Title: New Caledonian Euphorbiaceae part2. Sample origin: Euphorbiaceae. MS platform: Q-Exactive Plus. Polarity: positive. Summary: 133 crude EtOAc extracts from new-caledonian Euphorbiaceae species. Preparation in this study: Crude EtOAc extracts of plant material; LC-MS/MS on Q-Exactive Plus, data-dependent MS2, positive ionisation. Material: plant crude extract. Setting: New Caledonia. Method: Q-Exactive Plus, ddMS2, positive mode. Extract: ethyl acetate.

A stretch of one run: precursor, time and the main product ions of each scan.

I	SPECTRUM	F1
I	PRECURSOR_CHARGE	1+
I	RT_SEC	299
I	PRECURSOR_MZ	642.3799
m/z (Th),RelativeIntensity
267.1746,100
313.1802,60
285.1856,16
213.1278,15
217.0858,13
268.1780,9
197.0961,7
173.0965,6
201.1275,5
95.0860,5
314.1830,5
286.1898,1
564.1918,1
199.1117,1
189.0907,1

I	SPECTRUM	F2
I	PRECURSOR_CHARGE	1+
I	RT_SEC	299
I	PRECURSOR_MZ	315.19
m/z (Th),RelativeIntensity
268.1784,100
198.1001,56
214.1314,49
197.0967,25
174.1000,22
269.1815,21
213.1284,18
95.0862,16
173.0970,15
212.1156,12
186.1001,11
172.0842,10
199.1047,10
267.1749,9
218.0899,9
200.1157,9
96.0896,9
215.1343,8
202.1313,7
171.0809,7
185.0965,6
226.1313,6

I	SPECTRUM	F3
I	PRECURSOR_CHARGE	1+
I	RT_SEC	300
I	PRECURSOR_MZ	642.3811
m/z (Th),RelativeIntensity
267.1743,100
313.1798,55
268.1779,27
314.1827,16
285.1850,15
213.1273,15
217.0860,13
197.0961,10
286.1891,7
95.0859,7
201.1277,5
173.0962,5
332.1543,3
218.0894,1
171.0805,1
306.1733,1
214.1314,1
297.1674,1
189.0910,1
310.1559,1
319.1630,1
269.1887,1

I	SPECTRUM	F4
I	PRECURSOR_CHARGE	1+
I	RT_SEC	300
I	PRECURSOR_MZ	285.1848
m/z (Th),RelativeIntensity
197.0963,100
213.1275,95
185.0963,73
198.1038,47
173.0963,38
267.1746,34
211.1120,24
189.0911,20
201.1274,19
199.1116,19
185.1323,18
95.0860,14
171.0808,14
147.0806,13
225.1276,12
285.1852,11
109.1015,10
195.1173,9
85.0654,9
187.1119,8
184.0880,8
159.0806,8

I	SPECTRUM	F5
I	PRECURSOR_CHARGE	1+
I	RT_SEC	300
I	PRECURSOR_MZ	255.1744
m/z (Th),RelativeIntensity
185.0963,100
255.1745,76
199.1119,73
147.0806,45
213.1274,39
161.0962,38
171.0806,34
95.0860,30
173.0961,21
109.1016,20
226.1353,20
159.0806,16
121.0652,16
227.1426,13
187.1122,9
55.0550,9
135.0804,9
69.0706,8
200.1154,8
212.1190,8
83.0861,7
81.0705,7

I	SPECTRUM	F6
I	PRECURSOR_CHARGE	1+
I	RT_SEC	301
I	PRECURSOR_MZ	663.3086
m/z (Th),RelativeIntensity
64.0905,100
351.1356,38
269.1063,33
251.0966,10
350.1421,10
497.3065,9
111.9924,8
427.3823,7
535.5400,7
621.3749,7
183.0819,6

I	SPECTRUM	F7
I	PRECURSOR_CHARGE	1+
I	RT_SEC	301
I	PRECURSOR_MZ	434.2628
m/z (Th),RelativeIntensity
434.2625,100
335.1940,83
126.0527,18
250.1413,18
336.1982,8
289.1880,6
348.1884,5
249.1204,4
253.1951,3
299.2008,3
406.2677,3
232.1310,2
239.1372,2
364.1842,1
334.2109,1
95.0858,1
107.0857,1
201.1638,1
81.0705,1
189.1640,1
199.1490,1
123.1172,1

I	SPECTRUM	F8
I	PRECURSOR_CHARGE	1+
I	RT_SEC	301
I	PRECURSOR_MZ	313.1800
m/z (Th),RelativeIntensity
267.1743,100
197.0961,55
213.1274,52
173.0963,29
95.0859,16
211.1119,12
171.0803,12
185.0959,12
217.0856,11
199.1119,10
201.1280,10
268.1781,9
198.1003,7
189.0912,6
225.1277,6
214.1310,5
268.2630,4
147.0806,2
187.1117,2
161.0961,2
243.1011,2
313.1796,2

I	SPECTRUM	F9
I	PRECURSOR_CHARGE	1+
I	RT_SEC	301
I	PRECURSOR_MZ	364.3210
m/z (Th),RelativeIntensity
91.0547,100
256.2633,52
272.2582,33
364.3209,24
242.2477,13
88.0761,8
118.0865,6
102.0917,5
254.2473,4
92.0579,3
86.0605,3
257.2665,3
57.0705,2
273.2623,2
249.1096,2
212.2380,2
70.0658,2
104.0710,1
71.0862,1

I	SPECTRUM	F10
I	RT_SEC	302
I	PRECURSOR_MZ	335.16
m/z (Th),RelativeIntensity
335.1615,100
130.1682,2
161.1814,1

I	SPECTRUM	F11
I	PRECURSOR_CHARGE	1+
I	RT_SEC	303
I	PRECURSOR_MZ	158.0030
m/z (Th),RelativeIntensity
125.0027,100
106.9923,94
97.0080,33
115.9643,32
78.9976,17
117.9597,14
74.9381,12
128.9509,10
55.9351,8
133.9747,6
102.0917,5
135.9454,5
76.9335,4
92.9486,4
146.9614,3
130.0080,2
158.0031,2
135.9701,2
90.9481,2
148.0186,2
153.9559,2
107.9507,2

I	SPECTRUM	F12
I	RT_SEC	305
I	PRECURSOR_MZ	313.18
m/z (Th),RelativeIntensity
267.1742,100
197.0960,69
213.1272,55
173.0960,28
95.0859,19
171.0804,14
185.0961,13
211.1117,13
217.0857,13
201.1277,11
268.1778,10
199.1117,9
198.1020,9
225.1274,8
268.2633,8
147.0806,7
189.0906,7
313.1789,7
218.8686,5
83.0859,5
69.0705,5
81.0706,3

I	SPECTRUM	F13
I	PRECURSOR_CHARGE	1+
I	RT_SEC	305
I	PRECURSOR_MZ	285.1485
m/z (Th),RelativeIntensity
267.1377,100
239.1429,94
197.0960,91
225.0909,52
199.1116,27
285.1483,21
243.1014,18
184.0885,17
185.0963,16
211.1115,13
225.1255,13
224.1198,11
249.1269,10
198.1017,10
229.0859,9
183.0803,9
268.1413,9
227.1066,8
240.1465,7
211.0758,7
171.0806,6
211.1467,6

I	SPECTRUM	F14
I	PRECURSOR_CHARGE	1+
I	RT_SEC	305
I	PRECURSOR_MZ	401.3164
m/z (Th),RelativeIntensity
176.0706,100
401.3164,96
240.2688,25
148.0392,20
226.2528,10
88.0761,6
177.0741,5
239.1434,2
188.0709,2
384.2901,2
83.0861,2
69.0704,2
148.0756,1
344.2960,1
356.2923,1
95.0862,1
135.1167,1
197.0969,1
238.2528,1
241.2712,1
57.0704,1

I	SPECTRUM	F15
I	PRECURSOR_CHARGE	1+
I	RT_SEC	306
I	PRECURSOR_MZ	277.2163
m/z (Th),RelativeIntensity
93.0703,100
121.1013,70
107.0858,70
135.1169,65
81.0704,52
79.0548,47
95.0859,44
67.0549,39
149.1325,36
277.2159,33
133.1013,25
109.1014,25
69.0705,24
105.0702,20
119.0859,19
147.1168,18
55.0550,18
83.0861,17
91.0546,17
161.1324,12
163.1483,10
97.1015,9

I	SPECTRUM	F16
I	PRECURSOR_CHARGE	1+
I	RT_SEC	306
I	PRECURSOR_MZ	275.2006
m/z (Th),RelativeIntensity
275.2004,100
147.1168,58
133.1013,58
105.0702,49
81.0704,42
93.0703,40
119.0857,40
107.0858,36
95.0859,33
131.0856,32
145.1012,29
159.1168,28
109.0650,28
91.0546,28
83.0497,26
67.0549,24
69.0705,22
121.1013,22
257.1902,22
121.0650,22
79.0548,19
173.1326,18

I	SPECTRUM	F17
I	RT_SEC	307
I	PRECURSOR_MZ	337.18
m/z (Th),RelativeIntensity
337.1768,100
93.0703,45
107.0858,32
81.0704,31
79.0548,28
95.0859,26
121.1013,22
67.0549,19
135.1170,19
69.0705,13
55.0549,9
119.0858,9
109.1015,9
83.0860,9
105.0702,8
133.1009,8
91.0546,8
147.1169,7
149.1324,5
131.0854,4
145.1012,3
97.1014,3

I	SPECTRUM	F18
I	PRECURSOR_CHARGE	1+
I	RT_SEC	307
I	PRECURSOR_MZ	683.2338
m/z (Th),RelativeIntensity
547.1595,100
563.1911,65
487.1369,44
531.1640,42
549.1754,31
581.2018,30
545.1802,27
505.1481,24
573.1765,23
513.1539,20
591.1866,19
165.0545,19
459.1438,18
503.1717,18
529.1461,15
485.1566,13
548.1609,12
519.1667,12
409.0897,11
488.1422,11
437.1232,10
455.1339,10

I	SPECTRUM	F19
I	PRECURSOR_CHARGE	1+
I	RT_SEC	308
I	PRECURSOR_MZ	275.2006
m/z (Th),RelativeIntensity
93.0702,100
275.2004,94
105.0701,78
81.0704,77
147.1168,76
107.0858,74
133.1012,71
95.0859,71
121.1012,63
119.0857,62
67.0548,59
135.1169,54
79.0547,52
69.0705,48
91.0546,44
109.1014,38
109.0650,36
83.0497,35
55.0549,35
131.0855,35
145.1010,33
159.1169,33

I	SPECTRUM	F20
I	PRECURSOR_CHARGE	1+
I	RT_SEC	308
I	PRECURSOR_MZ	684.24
m/z (Th),RelativeIntensity
547.1584,100
563.1910,65
548.1617,44
531.1658,40
487.1370,37
549.1750,34
564.1945,33
488.1411,25
581.2017,25
545.1809,25
459.1434,24
165.0547,23
573.1739,23
591.1852,23
505.1475,23
532.1678,22
503.1692,21
513.1564,20
546.1808,17
485.1569,15
592.1881,15
582.2080,14

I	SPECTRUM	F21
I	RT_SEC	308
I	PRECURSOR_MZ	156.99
m/z (Th),RelativeIntensity
115.9642,100
125.0026,48
106.9922,42
74.9381,31
133.9746,18
97.0079,14
92.9484,10
78.9975,8
64.0906,2
110.0715,2
116.9723,2
72.9378,2
156.9905,2
113.9641,2
126.9554,2
53.9398,1
102.0916,1
114.9665,1
148.0182,1
130.0079,1

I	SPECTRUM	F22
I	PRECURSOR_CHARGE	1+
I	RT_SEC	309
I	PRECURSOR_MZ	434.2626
m/z (Th),RelativeIntensity
434.2617,100
321.1779,71
112.0371,19
250.1418,8
322.1814,8
348.1891,7
335.1935,6
235.1046,3
406.2672,2
232.1296,2
275.1736,2
225.1210,2
171.1168,2
81.0704,1
83.0858,1
102.9844,1

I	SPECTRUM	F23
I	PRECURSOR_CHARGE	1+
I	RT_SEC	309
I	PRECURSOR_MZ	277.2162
m/z (Th),RelativeIntensity
93.0703,100
135.1168,99
121.1013,76
107.0858,74
81.0703,54
149.1324,52
79.0547,48
95.0859,48
277.2160,34
67.0548,32
133.1012,23
69.0705,21
109.1014,20
119.0857,20
83.0860,17
147.1167,16
55.0550,15
105.0702,14
91.0545,13
163.1478,11
97.1015,9
161.1321,9

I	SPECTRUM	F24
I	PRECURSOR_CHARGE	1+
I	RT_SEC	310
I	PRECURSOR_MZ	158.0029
m/z (Th),RelativeIntensity
125.0026,100
106.9922,93
115.9642,36
97.0079,31
78.9975,19
117.9596,16
74.9380,14
128.9508,10
55.9351,8
133.9745,6
102.0917,5
135.9453,5
76.9335,5
92.9484,4
135.9700,3
146.9613,3
130.0077,2
148.0186,2
94.9438,2
158.0027,2
90.9480,2
63.0027,2

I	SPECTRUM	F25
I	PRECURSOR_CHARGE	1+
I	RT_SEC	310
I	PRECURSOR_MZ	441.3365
m/z (Th),RelativeIntensity
95.0858,100
137.1324,99
81.0703,62
109.1014,47
123.1170,40
69.0705,18
121.1012,16
135.1167,15
215.1420,14
85.0652,12
107.0858,12
83.0860,11
67.0548,11
133.1013,10
147.1169,10
199.1481,10
149.1326,10
97.1015,9
159.1165,9
119.0860,9
185.1321,9
173.1329,8

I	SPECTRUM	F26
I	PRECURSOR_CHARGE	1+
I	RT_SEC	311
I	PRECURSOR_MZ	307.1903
m/z (Th),RelativeIntensity
307.1903,100
179.1066,98
81.0704,91
69.0705,76
95.0858,47
93.0704,46
67.0549,46
289.1790,45
97.0652,44
107.0860,40
107.0496,39
123.0806,37
239.1267,35
133.1013,35
149.0958,34
83.0861,33
79.0546,32
105.0701,31
81.0339,30
145.1011,29
173.0957,28
55.0548,27

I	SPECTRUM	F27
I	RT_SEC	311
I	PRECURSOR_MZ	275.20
m/z (Th),RelativeIntensity
275.2004,100
133.1012,91
119.0857,78
105.0702,67
147.1167,66
81.0705,45
93.0704,43
91.0547,37
121.1017,33
67.0551,31
107.0862,30
95.0857,29
131.0856,27
145.1013,27
149.0962,26
79.0547,25
159.1170,23
69.0705,23
109.1013,19
257.1894,19
55.0550,19
173.1323,19

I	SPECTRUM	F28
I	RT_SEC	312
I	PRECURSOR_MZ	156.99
m/z (Th),RelativeIntensity
115.9643,100
125.0026,45
106.9922,41
74.9381,32
133.9747,19
97.0080,14
92.9485,10
78.9975,8
116.9730,2
110.0713,2
72.9377,2
126.9556,2
142.0776,1
53.9398,1
113.9639,1
156.9911,1
102.0917,1
114.9663,1

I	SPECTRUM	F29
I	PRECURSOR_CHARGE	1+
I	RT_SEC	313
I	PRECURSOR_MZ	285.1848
m/z (Th),RelativeIntensity
267.1742,100
173.0962,67
197.0962,55
199.1119,39
211.1118,27
225.1275,26
213.1273,25
147.0805,23
239.1794,19
185.0959,16
95.0860,13
252.1509,13
285.1849,12
239.1441,11
133.1012,10
161.0960,10
268.1773,10
187.1118,10
171.0804,9
159.0807,8
69.0706,7
233.9000,7

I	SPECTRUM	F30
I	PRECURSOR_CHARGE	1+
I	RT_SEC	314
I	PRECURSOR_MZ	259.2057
m/z (Th),RelativeIntensity
159.1169,100
173.1326,66
133.1013,41
185.1326,40
117.0702,38
131.0857,30
171.1168,25
199.1482,20
105.0703,17
129.0700,16
143.0856,14
145.1013,11
157.1012,11
259.2054,9
241.1954,8
119.0859,7
95.0860,6
160.1202,6
83.0860,6
174.1360,6
147.1169,5
69.0705,5

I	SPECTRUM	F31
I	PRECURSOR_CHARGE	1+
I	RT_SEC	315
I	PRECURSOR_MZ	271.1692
m/z (Th),RelativeIntensity
225.1636,100
171.1167,63
131.0855,25
155.0856,13
95.0859,11
159.1172,8
169.1012,8
226.1667,7
147.0805,7
271.1677,7
157.1006,7
183.1169,5
254.1119,5
175.0755,5
172.1203,4
185.1323,4
119.0857,4
143.0852,4
201.0905,4
145.1008,4
243.1737,4
69.0705,4

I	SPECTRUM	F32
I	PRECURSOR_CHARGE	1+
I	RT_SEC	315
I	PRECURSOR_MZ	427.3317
m/z (Th),RelativeIntensity
176.0706,100
427.3317,85
72.0814,34
266.2842,34
148.0393,22
171.1491,12
252.2687,6
140.1436,6
95.0859,6
69.0706,4
81.0705,4
73.0847,4
177.0743,4
150.0914,3
410.3071,3
84.0812,3
214.1433,3
109.1013,3
370.3107,3
67.0548,3
55.0549,3
174.0555,3

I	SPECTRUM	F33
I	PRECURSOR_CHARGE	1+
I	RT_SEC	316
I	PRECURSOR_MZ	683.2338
m/z (Th),RelativeIntensity
563.1912,100
503.1697,41
581.2010,31
531.1648,29
547.1593,24
545.1803,23
485.1566,21
165.0544,19
591.1847,16
564.1940,15
425.1239,15
513.1548,14
487.1352,11
453.1264,11
623.2114,10
504.1756,10
532.1729,9
475.1736,9
535.1946,8
515.1768,7
471.1436,7
437.1239,7

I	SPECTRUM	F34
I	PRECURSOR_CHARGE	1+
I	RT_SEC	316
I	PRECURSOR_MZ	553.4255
m/z (Th),RelativeIntensity
95.0860,100
81.0705,86
145.1012,69
157.1013,55
67.0549,53
159.1169,53
171.1168,52
119.0858,51
107.0859,51
133.1013,49
185.1325,49
109.1015,48
93.0703,46
173.1325,44
69.0706,42
121.1015,41
131.0856,41
199.1483,40
105.0702,38
143.0855,37
147.1169,36
553.4250,36

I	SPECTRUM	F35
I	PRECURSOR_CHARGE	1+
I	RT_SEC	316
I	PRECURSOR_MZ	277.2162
m/z (Th),RelativeIntensity
93.0704,100
121.1014,72
107.0859,70
135.1170,69
79.0548,56
81.0704,35
95.0860,31
67.0549,26
149.1326,26
69.0706,17
133.1012,14
55.0550,14
109.1016,14
105.0703,12
119.0857,11
91.0547,10
83.0861,10
147.1166,9
277.2154,9
97.1017,7
161.1324,5
131.0858,5

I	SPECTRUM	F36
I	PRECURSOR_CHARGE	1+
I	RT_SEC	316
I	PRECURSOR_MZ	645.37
m/z (Th),RelativeIntensity
189.0056,100
174.9900,61
333.1364,56
185.0108,51
199.0266,40
203.0210,37
215.0207,26
170.9948,25
191.0362,25
332.1389,24
225.0412,22
263.0572,21
211.0265,20
239.0579,20
201.0052,19
177.0205,19
197.0109,19
331.1349,19
219.0672,18
205.0522,18
277.0728,18
209.0110,18

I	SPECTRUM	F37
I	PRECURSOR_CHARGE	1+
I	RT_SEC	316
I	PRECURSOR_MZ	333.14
m/z (Th),RelativeIntensity
315.1631,100
189.0057,52
174.9902,45
185.0108,28
131.0003,21
169.0159,20
199.0267,20
140.9846,17
170.9951,17
177.0209,17
157.0161,14
143.0002,13
155.0004,13
203.0209,12
191.0366,11
183.0318,11
181.0159,11
201.0053,11
167.0002,10
215.0206,10
197.0108,10
223.0267,10

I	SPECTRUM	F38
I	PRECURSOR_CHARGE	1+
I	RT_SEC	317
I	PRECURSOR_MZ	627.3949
m/z (Th),RelativeIntensity
315.1630,100
333.1737,97
351.1844,13
316.1663,8
334.1767,7
241.1117,2
189.0050,2
356.1889,2
174.9891,1
215.0209,1
185.0100,1
203.0205,1

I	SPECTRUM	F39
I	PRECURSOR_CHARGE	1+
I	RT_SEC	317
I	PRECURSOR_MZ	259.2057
m/z (Th),RelativeIntensity
159.1171,100
173.1328,67
133.1015,46
185.1328,41
117.0703,40
131.0858,37
105.0704,30
171.1170,27
145.1014,27
147.1172,24
119.0858,22
143.0857,22
259.2062,22
199.1486,22
129.0702,20
157.1015,16
241.1952,13
161.1328,13
95.0861,8
91.0549,8
55.0550,8
160.1206,7

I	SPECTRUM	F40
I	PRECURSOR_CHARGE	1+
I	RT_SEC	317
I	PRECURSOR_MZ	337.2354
m/z (Th),RelativeIntensity
337.2344,100
195.0996,52
209.1152,12
192.9998,5
81.0709,4
178.9840,4
179.7837,3
301.1767,3
79.0547,3
124.0689,3

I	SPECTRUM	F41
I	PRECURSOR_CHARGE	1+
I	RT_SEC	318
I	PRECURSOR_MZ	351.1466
m/z (Th),RelativeIntensity
189.0056,100
174.9901,77
185.0111,45
199.0264,39
170.9950,31
131.0003,28
203.0212,27
169.0155,26
201.0057,23
157.0157,22
209.0107,22
142.9999,20
215.0199,19
181.0162,18
155.0002,18
177.0202,17
183.0314,17
140.9845,17
211.0261,17
205.0517,16
191.0372,15
165.0211,13

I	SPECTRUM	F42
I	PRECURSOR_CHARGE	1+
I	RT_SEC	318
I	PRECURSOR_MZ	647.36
m/z (Th),RelativeIntensity
243.0904,100
229.0748,64
191.0011,39
261.1007,27
189.0055,22
225.0786,21
247.0847,20
201.0221,17
187.0062,17
335.1311,16
176.9855,15
174.9897,15
205.0162,14
199.0265,12
211.0643,11
213.0220,10
279.0695,9
211.0061,8
185.0113,8
353.1989,8
172.9907,8
199.0067,8

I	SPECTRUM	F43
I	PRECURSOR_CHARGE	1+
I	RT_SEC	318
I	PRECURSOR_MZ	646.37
m/z (Th),RelativeIntensity
189.0058,100
174.9900,69
185.0105,61
243.0903,47
199.0265,46
333.1354,45
203.0210,39
170.9953,36
229.0742,36
237.0417,27
177.0213,25
191.0368,23
351.1852,22
215.0209,22
197.0110,22
225.0417,20
223.0267,20
211.0267,20
191.0006,19
169.0156,19
205.0524,17
201.0052,17

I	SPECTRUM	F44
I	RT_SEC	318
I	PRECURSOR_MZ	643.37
m/z (Th),RelativeIntensity
331.1353,100
329.1194,64
330.1393,25
332.1379,8
281.0988,8
283.1136,6
349.1438,4
327.1035,4
243.0677,4
328.1233,4
348.1495,4
279.0825,3
301.0869,2
93.0700,2
237.0567,2
241.0510,2
255.0673,1
289.0901,1
282.1027,1
605.2582,1
72.9378,1
463.2105,1

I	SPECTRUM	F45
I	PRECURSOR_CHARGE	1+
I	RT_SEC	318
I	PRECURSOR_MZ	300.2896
m/z (Th),RelativeIntensity
300.2894,100
104.0709,66
58.0658,37
57.0706,17
71.0861,12
85.1017,6
282.2790,2
277.1114,2
95.0858,1
83.0862,1
93.0702,1
67.0549,1
252.2674,1
81.0704,1

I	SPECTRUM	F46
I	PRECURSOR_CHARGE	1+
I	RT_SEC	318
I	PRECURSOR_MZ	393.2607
m/z (Th),RelativeIntensity
98.0967,100
393.2604,75
311.1168,61
182.1533,18
115.0368,13
243.0896,11
57.0705,4
294.0891,4
95.0860,4
96.0813,3
138.0822,3
365.3007,3
133.1010,2
379.3892,2

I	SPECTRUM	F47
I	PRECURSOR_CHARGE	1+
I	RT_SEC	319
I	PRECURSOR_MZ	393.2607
m/z (Th),RelativeIntensity
393.2604,100
115.0368,23
149.0232,15
301.8235,4
263.9420,4
374.2188,4
75.9500,4

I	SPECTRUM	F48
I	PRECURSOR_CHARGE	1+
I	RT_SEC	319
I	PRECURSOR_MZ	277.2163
m/z (Th),RelativeIntensity
93.0703,100
135.1169,69
121.1014,62
107.0858,60
79.0548,55
81.0704,31
95.0860,29
149.1324,29
67.0548,25
133.1013,15
69.0704,15
109.1013,13
55.0550,12
277.2159,10
91.0547,10
83.0861,9
105.0704,9
119.0858,9
147.1167,7
161.1329,5
131.0861,5
97.1019,4

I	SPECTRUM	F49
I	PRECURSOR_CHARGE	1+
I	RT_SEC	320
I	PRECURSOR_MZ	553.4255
m/z (Th),RelativeIntensity
95.0859,100
81.0704,82
67.0549,59
157.1013,52
145.1012,51
109.1015,50
159.1170,49
185.1326,49
171.1171,47
119.0858,45
133.1013,45
131.0856,45
69.0705,45
93.0702,40
173.1323,40
105.0704,39
55.0550,39
553.4280,38
121.1014,38
199.1487,37
107.0857,36
135.1169,34

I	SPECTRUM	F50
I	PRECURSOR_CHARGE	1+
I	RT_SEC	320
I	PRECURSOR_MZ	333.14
m/z (Th),RelativeIntensity
315.1630,100
189.0057,86
174.9901,71
185.0108,52
131.0003,35
203.0205,32
199.0264,32
169.0158,27
177.0211,26
140.9847,26
170.9950,25
155.0003,23
143.0004,22
201.0057,21
167.0002,21
191.0365,19
157.0158,19
183.0315,19
181.0155,18
215.0208,17
209.0105,16
197.0104,16

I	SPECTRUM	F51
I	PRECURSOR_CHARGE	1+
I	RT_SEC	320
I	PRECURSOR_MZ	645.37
m/z (Th),RelativeIntensity
189.0057,100
333.1366,70
174.9903,60
185.0110,56
203.0213,53
199.0265,49
215.0211,31
263.0579,25
211.0263,25
201.0058,23
351.1849,23
277.0730,22
332.1403,21
191.0367,21
369.1968,21
331.1302,20
330.1233,19
209.0107,19
237.0421,19
225.0417,18
249.0419,18
177.0208,18

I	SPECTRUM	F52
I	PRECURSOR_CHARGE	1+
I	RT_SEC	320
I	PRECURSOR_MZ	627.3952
m/z (Th),RelativeIntensity
333.1738,100
315.1630,91
351.1843,18
334.1769,8
316.1666,7
356.1899,3
189.0060,3
174.9904,2
241.1106,1
203.0202,1
352.1889,1

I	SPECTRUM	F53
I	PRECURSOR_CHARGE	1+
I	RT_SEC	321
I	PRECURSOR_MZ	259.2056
m/z (Th),RelativeIntensity
159.1169,100
173.1326,62
133.1014,57
119.0858,56
145.1013,52
147.1170,48
185.1325,43
105.0703,42
259.2057,41
131.0857,40
171.1170,38
117.0701,33
199.1483,29
161.1326,28
143.0857,27
157.1012,23
91.0547,19
241.1946,18
129.0702,17
58.0659,15
81.0705,15
93.0703,15

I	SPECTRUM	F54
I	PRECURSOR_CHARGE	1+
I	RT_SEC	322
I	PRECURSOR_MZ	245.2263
m/z (Th),RelativeIntensity
133.1014,100
245.2266,91
147.1169,78
119.0858,71
95.0860,61
161.1326,60
81.0704,52
105.0703,50
91.0547,44
121.1014,43
175.1481,37
107.0860,37
93.0703,36
109.1015,32
67.0549,30
57.0707,26
163.1481,25
135.1169,24
189.1638,23
149.1328,22
69.0706,21
79.0548,21

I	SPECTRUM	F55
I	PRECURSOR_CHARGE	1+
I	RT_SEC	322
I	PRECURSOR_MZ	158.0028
m/z (Th),RelativeIntensity
125.0028,100
106.9924,91
115.9644,41
97.0081,32
117.9599,19
78.9976,17
74.9382,15
128.9510,9
133.9748,7
55.9352,6
102.0919,5
92.9486,5
76.9336,5
135.9456,4
135.9702,3
130.0082,3
146.9614,2
158.0032,2
94.9440,2
148.0186,2
153.9562,2
116.9605,2

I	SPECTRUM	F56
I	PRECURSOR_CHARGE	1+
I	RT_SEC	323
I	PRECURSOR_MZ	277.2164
m/z (Th),RelativeIntensity
93.0703,100
135.1169,61
107.0859,57
79.0548,54
121.1014,53
81.0704,34
67.0549,26
95.0859,24
149.1324,21
69.0705,16
109.1015,14
133.1012,13
119.0859,11
91.0546,10
277.2160,10
55.0550,9
105.0703,9
83.0859,9
147.1170,8
163.1480,6
97.1017,5
123.1169,5

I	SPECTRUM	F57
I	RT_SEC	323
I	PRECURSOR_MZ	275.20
m/z (Th),RelativeIntensity
133.1013,100
275.2004,83
105.0702,71
147.1168,50
91.0547,49
119.0857,44
81.0704,31
131.0856,28
145.1012,28
67.0549,22
93.0702,22
95.0860,21
107.0858,17
159.1168,16
55.0550,16
121.1014,15
79.0548,14
83.0860,14
69.0706,13
161.1324,12
257.1897,11
117.0700,9

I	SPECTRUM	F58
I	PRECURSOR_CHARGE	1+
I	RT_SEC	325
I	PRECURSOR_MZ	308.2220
m/z (Th),RelativeIntensity
192.1382,100
71.0862,28
99.0808,17
164.1070,14
80.0499,6
290.2116,6
193.1419,5
107.0859,4
97.1014,4
125.0961,4
262.2170,3
67.0549,3
81.0704,3
79.0549,3
210.1482,2
55.0549,2
138.1281,2
135.0804,2
109.1016,2
93.0703,2
189.0058,1
174.1277,1

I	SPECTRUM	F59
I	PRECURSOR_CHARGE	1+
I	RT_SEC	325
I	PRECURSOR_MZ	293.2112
m/z (Th),RelativeIntensity
107.0858,100
81.0704,85
93.0703,59
95.0860,58
67.0549,58
79.0548,53
119.0857,53
55.0550,51
105.0702,49
133.1013,47
121.1013,42
83.0860,41
97.1016,41
275.2005,41
69.0705,38
149.0961,34
91.0547,34
109.1014,34
147.1168,31
95.0496,31
109.0650,27
125.0963,26

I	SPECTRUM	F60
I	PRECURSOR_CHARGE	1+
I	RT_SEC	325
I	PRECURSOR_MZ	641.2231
m/z (Th),RelativeIntensity
581.2015,100
563.1912,79
503.1700,34
521.1813,28
531.1649,27
549.1759,22
411.1076,20
547.1596,19
582.2069,15
349.1692,13
331.1583,13
505.1436,13
513.1539,12
564.1961,11
471.1412,10
455.1363,10
533.1803,10
545.1812,10
591.1812,10
395.0757,8
485.1581,8
487.1361,8

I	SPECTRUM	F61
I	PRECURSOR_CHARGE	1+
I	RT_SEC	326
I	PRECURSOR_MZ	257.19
m/z (Th),RelativeIntensity
145.1012,100
257.1900,58
185.1324,58
131.0857,54
159.1168,53
157.1013,30
239.1794,28
183.1167,26
117.0701,24
171.1169,24
143.0855,24
173.1326,22
129.0701,21
67.0548,21
197.1326,20
169.1011,19
81.0704,17
57.0343,17
95.0859,15
155.0858,10
105.0704,10
133.1012,10

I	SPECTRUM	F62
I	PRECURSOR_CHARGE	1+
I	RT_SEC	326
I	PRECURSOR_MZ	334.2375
m/z (Th),RelativeIntensity
292.2268,100
334.2379,92
81.0703,63
133.1011,52
95.0860,50
119.0859,50
67.0549,48
105.0703,44
275.2002,42
93.0703,42
316.2257,41
147.1169,35
107.0857,34
79.0547,31
121.1015,29
91.0548,28
69.0704,26
110.0967,25
109.1014,25
207.0988,23
274.2150,23
131.0856,23

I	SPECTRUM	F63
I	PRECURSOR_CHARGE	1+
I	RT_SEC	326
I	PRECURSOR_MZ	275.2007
m/z (Th),RelativeIntensity
275.2003,100
147.1167,94
133.1012,94
119.0857,86
105.0701,82
91.0546,55
81.0704,42
95.0858,36
145.1011,32
67.0548,30
131.0855,29
159.1166,28
107.0858,28
93.0702,27
161.1325,26
69.0705,23
55.0549,21
121.1011,19
83.0860,18
219.1743,18
79.0546,17
173.1324,15
